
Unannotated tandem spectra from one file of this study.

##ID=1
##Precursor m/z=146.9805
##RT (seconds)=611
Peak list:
64.928 16
123.965 100
146.981 11

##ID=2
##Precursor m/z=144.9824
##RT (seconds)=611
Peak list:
62.929 21
103.956 8
121.966 100
144.982 12

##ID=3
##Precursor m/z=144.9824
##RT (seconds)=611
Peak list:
62.929 22
103.956 8
121.966 100
144.982 12

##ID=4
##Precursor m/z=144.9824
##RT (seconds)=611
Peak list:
62.929 16
103.956 8
121.966 100
144.982 12

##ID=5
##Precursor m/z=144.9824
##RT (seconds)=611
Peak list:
62.929 20
103.956 7
121.966 100
144.982 12

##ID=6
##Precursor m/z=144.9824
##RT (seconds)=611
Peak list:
62.929 17
103.956 7
121.966 100
144.982 12

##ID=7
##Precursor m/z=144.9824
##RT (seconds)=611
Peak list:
62.929 18
103.956 8
121.966 100
144.983 11

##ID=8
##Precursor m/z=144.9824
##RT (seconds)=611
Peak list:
62.929 20
103.956 8
121.966 100
144.982 11

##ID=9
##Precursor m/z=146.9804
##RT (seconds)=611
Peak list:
64.927 18
123.965 100
146.980 12

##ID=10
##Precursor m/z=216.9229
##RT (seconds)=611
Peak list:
80.948 100
90.977 32

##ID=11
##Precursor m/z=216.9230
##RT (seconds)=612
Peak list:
80.948 100
90.977 32

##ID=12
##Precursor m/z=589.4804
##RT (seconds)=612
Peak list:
216.923 44
218.920 14
589.481 100

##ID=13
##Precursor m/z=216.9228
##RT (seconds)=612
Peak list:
80.948 100
90.977 33

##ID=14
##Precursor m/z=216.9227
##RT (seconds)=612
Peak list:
90.977 100
216.923 84

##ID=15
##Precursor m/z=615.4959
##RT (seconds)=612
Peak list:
615.494 100

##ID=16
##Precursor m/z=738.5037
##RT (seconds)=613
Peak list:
90.977 100
615.495 36
616.499 16
738.504 76

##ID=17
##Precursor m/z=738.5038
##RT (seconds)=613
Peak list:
67.054 4
69.070 5
81.070 5
83.086 4
95.086 4
97.101 3
120.966 31
121.101 3
135.117 3
164.008 46
575.503 7
597.485 20
695.462 18
738.505 100

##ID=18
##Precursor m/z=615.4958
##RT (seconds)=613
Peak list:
216.923 44
218.920 14
589.481 100
590.484 39
591.487 8
615.496 41

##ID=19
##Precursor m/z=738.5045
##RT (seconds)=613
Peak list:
67.054 4
69.070 6
81.070 5
83.086 4
95.086 5
97.101 3
109.101 2
120.966 35
121.101 3
135.117 3
164.009 53
575.504 8
597.486 22
695.463 18
738.505 100

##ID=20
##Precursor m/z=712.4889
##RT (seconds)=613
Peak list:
712.489 100

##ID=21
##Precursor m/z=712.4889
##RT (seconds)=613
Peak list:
57.070 3
67.054 3
69.070 3
71.086 3
81.070 4
83.086 3
85.101 2
95.086 4
120.966 27
164.009 43
549.488 8
571.470 18
669.447 17
712.489 100

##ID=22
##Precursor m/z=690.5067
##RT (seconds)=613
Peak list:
690.507 100

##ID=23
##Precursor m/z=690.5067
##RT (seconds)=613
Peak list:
57.071 5
69.071 4
71.087 5
81.071 6
83.087 4
95.086 6
549.488 100
690.508 23

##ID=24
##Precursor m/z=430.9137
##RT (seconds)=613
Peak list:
90.977 49
158.964 29
226.952 100
362.926 9

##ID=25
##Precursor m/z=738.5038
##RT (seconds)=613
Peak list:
67.054 4
69.070 5
74.096 3
81.070 6
83.085 4
95.086 5
97.101 3
120.966 32
121.101 3
164.008 48
575.503 8
597.485 21
695.462 17
738.504 100

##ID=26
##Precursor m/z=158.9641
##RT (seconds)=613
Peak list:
90.977 100
158.964 51

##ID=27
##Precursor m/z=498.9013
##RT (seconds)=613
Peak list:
90.977 55
158.964 29
226.952 100
362.926 32
430.914 15

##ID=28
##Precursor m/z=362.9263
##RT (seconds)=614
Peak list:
90.977 100
158.964 71
226.952 84

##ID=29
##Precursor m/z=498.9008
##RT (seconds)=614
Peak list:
498.901 100

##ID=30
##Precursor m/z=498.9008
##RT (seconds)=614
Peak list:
90.977 60
158.964 31
226.951 100
362.926 32
430.913 15

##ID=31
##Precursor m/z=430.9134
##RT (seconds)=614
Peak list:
158.964 21
226.951 100
362.926 21
430.913 23

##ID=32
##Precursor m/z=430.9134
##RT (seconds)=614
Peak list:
90.977 43
158.964 27
226.952 100
294.939 4
362.926 9

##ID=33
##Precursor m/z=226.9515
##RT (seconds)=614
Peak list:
226.951 100

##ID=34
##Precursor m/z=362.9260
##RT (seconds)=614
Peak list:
90.977 100
158.964 70
226.952 92

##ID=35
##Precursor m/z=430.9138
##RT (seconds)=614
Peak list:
90.977 55
158.964 29
226.952 100
362.927 10

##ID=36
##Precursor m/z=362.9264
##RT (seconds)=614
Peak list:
90.977 44
158.964 22
226.952 100
362.926 22

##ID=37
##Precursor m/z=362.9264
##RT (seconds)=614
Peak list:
90.977 100
158.964 74
226.952 97

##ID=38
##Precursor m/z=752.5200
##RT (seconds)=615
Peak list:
752.520 100

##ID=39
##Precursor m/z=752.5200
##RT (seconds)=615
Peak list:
67.054 3
69.070 4
81.070 4
83.086 3
86.096 19
95.086 4
146.982 33
547.471 5
569.454 25
693.447 25
752.520 100

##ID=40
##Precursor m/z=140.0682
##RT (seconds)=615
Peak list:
57.935 11
74.096 67
116.972 63
140.068 100

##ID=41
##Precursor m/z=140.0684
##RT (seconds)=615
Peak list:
57.935 9
74.097 65
116.972 51
140.068 100

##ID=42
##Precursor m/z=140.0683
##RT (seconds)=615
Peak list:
80.948 5
85.040 5
88.076 6
90.977 54
101.071 26
107.967 6
109.023 7
110.020 100
111.020 14
112.018 6
113.964 5
118.086 11
124.087 7
140.068 31

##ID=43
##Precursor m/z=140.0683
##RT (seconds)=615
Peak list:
57.935 9
74.097 67
116.972 51
140.068 100

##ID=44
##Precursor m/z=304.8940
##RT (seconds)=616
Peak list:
304.894 100

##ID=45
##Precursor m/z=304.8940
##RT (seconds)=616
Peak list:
90.977 100
236.907 18

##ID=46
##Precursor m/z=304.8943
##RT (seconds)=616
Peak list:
90.977 100
236.907 17

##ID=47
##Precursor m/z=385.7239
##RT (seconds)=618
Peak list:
213.956 66
226.940 21
244.597 36
253.602 31
258.612 100
267.618 22
279.126 20

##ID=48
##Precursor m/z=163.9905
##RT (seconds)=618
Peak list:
109.023 6
110.020 100
111.020 68
112.018 27
138.995 7
141.959 4
163.991 5

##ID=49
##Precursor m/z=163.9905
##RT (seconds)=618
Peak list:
72.937 25
90.948 11
113.964 100
131.974 45
154.990 10

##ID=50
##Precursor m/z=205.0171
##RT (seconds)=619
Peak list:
113.964 100
131.974 46
154.990 23

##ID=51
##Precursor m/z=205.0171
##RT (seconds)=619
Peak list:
72.937 6
113.964 100
131.974 44
154.990 23

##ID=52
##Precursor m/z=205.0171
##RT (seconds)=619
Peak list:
113.964 100
131.974 46
154.990 22

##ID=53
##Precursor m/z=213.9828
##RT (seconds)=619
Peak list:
131.930 47
149.941 100
172.956 20

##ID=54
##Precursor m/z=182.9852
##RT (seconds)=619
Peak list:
56.942 11
72.937 80
88.932 8
89.940 6
90.948 26
99.948 5
106.943 5
107.950 5
113.964 100
130.966 10
131.974 31
141.959 51
148.977 13
154.990 5
159.969 46
182.985 6

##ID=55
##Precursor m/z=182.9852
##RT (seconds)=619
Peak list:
56.942 10
72.937 80
88.932 8
89.940 6
90.948 27
99.948 5
106.943 5
107.950 5
113.964 100
118.967 11
130.966 10
131.974 33
141.959 52
141.983 5
148.977 14
154.990 5
155.975 4
159.969 48
182.985 6

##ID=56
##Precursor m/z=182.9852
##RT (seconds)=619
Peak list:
56.942 10
72.937 75
88.932 6
89.940 4
90.948 34
99.948 5
106.943 6
107.951 5
108.958 6
113.964 100
118.967 6
125.961 6
130.967 10
131.974 41
141.959 45
148.977 15
154.990 6
159.969 52
182.985 7

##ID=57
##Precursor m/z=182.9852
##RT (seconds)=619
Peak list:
56.942 7
72.937 78
88.932 6
89.940 5
90.948 32
99.948 6
106.943 6
107.950 4
108.958 5
113.964 100
125.961 6
130.967 9
131.974 41
141.959 52
148.977 15
154.990 5
155.975 7
159.969 60
177.957 5
182.985 7

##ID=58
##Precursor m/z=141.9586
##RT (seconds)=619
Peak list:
55.935 5
56.942 40
72.937 100
88.932 7
89.940 4
90.948 48
99.948 4
106.943 6
107.950 4
108.958 8
113.964 88
118.967 19
125.961 5
130.966 9
131.974 33
136.953 4

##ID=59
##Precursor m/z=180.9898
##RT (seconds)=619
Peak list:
70.942 36
88.952 16
98.961 7
111.968 51
116.972 100
128.971 5
129.979 19
139.963 26
139.988 52
146.982 7
148.962 22
157.974 29
171.978 9
180.990 5

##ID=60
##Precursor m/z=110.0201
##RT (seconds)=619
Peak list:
77.999 12
87.004 100
87.505 4
96.009 14
98.512 11

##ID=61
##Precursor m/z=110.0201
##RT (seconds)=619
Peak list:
77.999 13
87.004 100
96.009 12
98.512 10

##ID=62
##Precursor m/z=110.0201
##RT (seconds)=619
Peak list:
77.999 14
87.004 100
96.009 10

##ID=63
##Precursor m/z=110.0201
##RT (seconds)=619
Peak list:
87.004 100
